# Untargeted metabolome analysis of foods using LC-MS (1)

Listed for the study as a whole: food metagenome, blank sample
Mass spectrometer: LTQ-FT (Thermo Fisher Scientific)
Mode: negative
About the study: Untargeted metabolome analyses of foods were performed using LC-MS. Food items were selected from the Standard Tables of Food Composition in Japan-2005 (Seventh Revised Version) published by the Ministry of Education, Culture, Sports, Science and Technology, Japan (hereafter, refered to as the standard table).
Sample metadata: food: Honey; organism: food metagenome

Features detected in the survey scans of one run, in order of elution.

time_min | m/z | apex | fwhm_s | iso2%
14.52 | 557.143 | 1.4e4 | 25 | -
14.52 | 953.604 | 1.3e4 | 18 | -
14.52 | 447.110 | 1.3e4 | 101 | -
14.52 | 370.098 | 1.1e4 | 20 | -
14.55 | 394.568 | 4.1e4 | 7 | -
14.55 | 552.390 | 3.9e4 | 10 | -
14.55 | 1104.762 | 3.2e4 | 12 | -
14.55 | 920.645 | 3.2e4 | 12 | -
14.55 | 394.577 | 3.0e4 | 32 | -
14.55 | 595.190 | 1.9e4 | 44 | -
14.55 | 265.055 | 1.8e4 | 33 | -
14.55 | 233.065 | 1.7e4 | 102 | -
14.55 | 516.722 | 1.5e4 | 47 | -
14.55 | 954.573 | 1.4e4 | 18 | -
14.59 | 781.189 | 3.6e4 | 80 | -
14.59 | 935.291 | 3.1e4 | 63 | -
14.62 | 571.085 | 1.6e4 | 14 | -
14.62 | 397.089 | 1.3e4 | 20 | -
14.62 | 163.849 | 9.9e3 | 38 | -
14.65 | 369.094 | 4.6e4 | 27 | -
14.65 | 552.424 | 4.5e4 | 15 | -
14.65 | 920.691 | 3.2e4 | 11 | -
14.65 | 502.204 | 3.0e4 | 15 | -
14.65 | 602.134 | 1.6e4 | 65 | -
14.65 | 1043.285 | 1.6e4 | 13 | -
14.65 | 394.604 | 1.5e4 | 9 | -
14.65 | 435.110 | 1.5e4 | 55 | -
14.65 | 560.172 | 1.2e4 | 17 | -
14.65 | 882.240 | 1.1e4 | 13 | -
14.68 | 460.344 | 3.3e4 | 22 | -
14.68 | 564.716 | 1.7e4 | 119 | -
14.68 | 481.453 | 1.5e4 | 43 | -
14.68 | 519.960 | 1.4e4 | 13 | -
14.71 | 308.096 | 2.9e4 | 26 | -
14.71 | 270.089 | 2.5e4 | 41 | -
14.71 | 1110.026 | 2.0e4 | 15 | -
14.71 | 325.100 | 1.8e4 | 59 | -
14.71 | 177.040 | 1.6e4 | 21 | -
14.71 | 573.160 | 1.5e4 | 20 | -
14.71 | 363.090 | 1.5e4 | 24 | -
